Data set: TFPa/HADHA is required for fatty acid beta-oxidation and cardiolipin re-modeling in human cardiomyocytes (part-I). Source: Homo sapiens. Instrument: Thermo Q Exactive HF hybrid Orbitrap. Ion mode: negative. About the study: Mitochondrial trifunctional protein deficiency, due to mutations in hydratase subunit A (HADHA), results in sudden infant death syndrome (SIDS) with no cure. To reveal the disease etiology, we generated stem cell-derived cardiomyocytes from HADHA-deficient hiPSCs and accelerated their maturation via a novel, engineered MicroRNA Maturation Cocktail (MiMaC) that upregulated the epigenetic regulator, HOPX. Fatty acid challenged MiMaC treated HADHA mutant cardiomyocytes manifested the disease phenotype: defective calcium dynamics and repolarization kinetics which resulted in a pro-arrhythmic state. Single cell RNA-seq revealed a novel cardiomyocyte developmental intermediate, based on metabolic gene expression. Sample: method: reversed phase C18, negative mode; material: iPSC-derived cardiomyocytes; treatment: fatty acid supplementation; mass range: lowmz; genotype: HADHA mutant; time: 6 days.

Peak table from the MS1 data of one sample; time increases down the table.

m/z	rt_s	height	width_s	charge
217.0282	751	2.0e5	10	-
201.0764	751	1.7e5	9	-
319.1399	751	1.2e5	5	-
311.1689	751	8.1e5	32	-
171.1382	751	6.9e5	38	-
257.1395	751	1.7e5	11	-
419.2287	751	1.7e5	3	-
202.9391	751	1.5e5	6	-
111.0439	751	1.3e5	9	-
349.1868	751	1.2e5	6	-
129.0546	752	2.2e5	19	-
212.9269	752	1.6e5	7	-
329.1520	752	1.1e5	14	-
102.9366	752	3.2e5	12	-
158.9680	752	2.3e5	3	-
373.1869	752	1.8e5	4	-
100.9283	753	2.5e5	11	-
255.0872	753	1.4e5	2	-
226.0541	753	1.1e5	4	-
136.8905	753	5.5e5	11	-
187.0968	753	1.7e5	7	-
118.9231	753	1.4e5	5	-
185.9106	754	5.4e5	11	-
161.9126	754	5.0e5	8	-
339.2329	754	3.5e5	41	-
257.9473	754	3.4e5	18	-
244.9531	754	2.5e5	4	-
185.9618	754	1.8e5	6	-
286.1117	754	1.0e6	37	-
387.9562	754	7.2e5	11	1
259.9007	754	6.4e5	10	-
269.2487	754	5.4e5	38	-
241.2171	754	5.0e5	43	-
286.0363	754	4.6e5	16	-
256.9063	754	4.0e5	9	-
198.8637	754	3.6e5	5	-
197.0480	754	3.1e5	35	-
311.2957	754	2.4e5	37	-
361.1870	754	2.0e5	2	-
450.0898	754	1.7e5	7	-
405.3040	754	1.6e5	2	-
315.1450	754	1.5e5	4	-
241.9586	754	1.5e5	4	-
372.9719	754	1.3e5	5	-
201.8585	754	7.0e5	9	-
117.9275	754	4.8e5	14	-
117.9179	754	4.5e5	12	-
201.9570	754	4.2e5	9	-
201.9933	754	3.1e5	7	-
121.0283	754	3.0e5	31	-
202.0297	754	2.9e5	3	-
228.9807	754	2.7e5	10	-
113.9250	754	2.3e5	9	-
140.9638	754	2.3e5	3	-
132.9223	754	1.9e5	4	-
202.8569	754	1.8e5	2	-
577.4153	754	1.8e5	2	-
238.9321	754	1.6e5	5	-
285.9999	755	3.2e5	23	-
246.0200	755	1.8e5	3	-
171.0655	755	1.5e5	4	-
212.0558	755	1.5e5	3	-
203.9728	755	1.2e5	7	-
141.0185	756	1.4e5	6	-
100.9293	757	3.3e5	5	-
115.0753	757	2.5e5	32	-
159.9383	757	2.4e5	10	-
135.8937	757	2.2e5	5	-
436.0737	757	1.4e5	4	-
381.3740	757	1.3e5	6	-
185.1177	757	1.3e5	2	-
155.8647	757	1.3e5	3	-
260.8992	757	1.9e5	4	-
158.9848	758	2.7e5	6	-
117.9238	758	1.3e5	10	-
158.9826	758	4.5e5	10	-
159.0122	758	4.4e5	8	-
128.0342	758	2.1e5	7	-
290.0287	758	2.0e5	9	-
369.9975	758	1.6e5	3	-
229.1079	758	1.3e5	16	-
301.1657	758	1.1e5	4	-
199.8505	758	2.0e5	5	-
233.1028	758	1.5e5	2	-
157.9834	758	1.3e5	10	-
100.9287	759	2.9e5	9	-
118.8986	759	1.2e5	3	-
274.0152	759	2.4e5	6	-
231.0871	759	1.4e5	3	-
115.9217	759	1.2e5	6	-
134.0461	760	1.0e6	16	1
212.0189	760	6.0e5	3	-
159.0653	760	3.4e5	24	-
158.8914	760	3.1e5	6	-
187.0969	760	1.5e5	4	-
111.0188	760	1.2e5	7	-
216.9336	760	1.0e6	9	-
174.9333	760	4.7e5	4	-
218.9308	760	3.7e5	6	-
226.0902	760	3.4e5	33	-
142.9431	760	2.2e5	11	-
507.3746	760	2.1e5	2	-
363.2577	760	1.6e5	4	-
175.0605	760	1.6e5	5	-
173.0812	760	1.5e5	2	-
242.9058	760	1.5e5	7	-
150.8886	760	1.4e5	4	-
289.9994	760	1.4e5	6	-
273.9788	761	8.4e5	17	-
112.9844	761	7.1e5	4	-
145.0496	761	2.7e5	6	-
471.0411	761	2.4e5	3	-
398.8993	761	2.3e5	2	-
338.9456	761	2.0e5	4	-
174.9696	761	2.0e5	9	-
116.0341	761	1.5e5	2	-
217.9339	761	1.4e5	2	-
254.9579	761	1.4e5	3	-
222.8406	761	1.3e5	6	-
160.8883	761	1.2e5	2	-
165.0183	761	1.2e5	6	-
272.0962	761	5.3e5	5	-
595.0484	761	5.1e5	2	1
166.0321	761	4.4e5	5	-
269.0884	761	3.7e5	11	-
220.0199	761	2.5e5	2	-
298.1301	761	2.3e5	7	-
407.2836	761	2.1e5	2	-
255.0727	761	1.8e5	2	-
134.9633	761	1.4e5	1	-
157.0109	762	7.4e5	2	-
142.9951	762	6.2e5	2	-
344.1355	762	5.3e5	6	1
256.9735	762	4.9e5	3	-
155.9904	762	2.5e5	1	-
159.9852	762	2.5e5	2	-
173.0060	762	1.6e5	2	-
211.2268	762	1.5e5	4	-
256.0830	762	1.4e5	5	-
130.9506	762	1.2e5	6	-
240.9784	762	7.2e5	12	-
226.9627	762	6.8e5	3	-
180.9722	762	3.7e5	1	-
334.9507	762	3.5e5	1	-
376.9535	762	3.3e5	2	-
170.0062	762	3.2e5	2	-
102.9556	762	2.8e5	2	-
308.9661	762	2.7e5	3	-
154.9952	762	2.7e5	3	-
390.9698	762	2.6e5	1	-
302.0887	762	2.3e5	6	-
266.9631	762	2.1e5	1	-
188.9710	762	1.9e5	2	-
171.0266	762	1.9e5	2	-
288.9475	762	1.4e5	2	-
355.9820	762	1.2e5	3	-
158.9630	762	1.2e5	5	-
144.9223	762	1.1e5	2	-
258.0802	762	1.1e5	2	-
217.0026	763	1.0e6	3	-
212.0161	763	6.3e5	8	-
387.0263	763	6.1e5	2	-
455.0138	763	5.4e5	2	-
220.9599	763	4.4e5	2	-
202.9869	763	4.3e5	3	-
316.9843	763	4.2e5	2	-
302.9624	763	4.0e5	2	-
129.9746	763	4.0e5	2	-
398.9880	763	3.8e5	2	-
201.0250	763	3.2e5	3	-
331.0000	763	2.9e5	3	-
413.0031	763	2.8e5	3	-
466.9736	763	2.7e5	1	-
452.9576	763	2.3e5	2	-
125.0420	763	2.0e5	3	-
322.9818	763	1.9e5	3	-
166.9928	763	1.8e5	2	-
480.9898	763	1.7e5	1	-
187.0092	763	1.6e5	2	-
146.0237	763	1.3e5	2	-
156.9899	763	4.5e5	2	-
174.9538	763	2.8e5	2	-
155.0008	763	2.5e5	4	-
212.9268	763	1.6e5	7	-
248.9969	763	1.6e5	3	-
238.9687	763	1.4e5	2	-
176.9492	763	1.4e5	2	-
116.9333	764	1.0e6	2	-
123.9009	764	4.6e5	4	-
316.1042	764	4.3e5	7	-
125.8990	764	2.0e5	3	-
396.9716	764	1.7e5	2	-
478.9750	764	1.2e5	3	-
119.0239	765	1.9e5	8	-
215.8972	765	1.2e5	4	-
212.0207	765	6.2e5	5	-
208.3510	765	1.2e5	10	-
329.0208	765	1.2e5	4	-
212.1314	766	6.9e5	14	-
282.9484	766	1.7e5	6	-
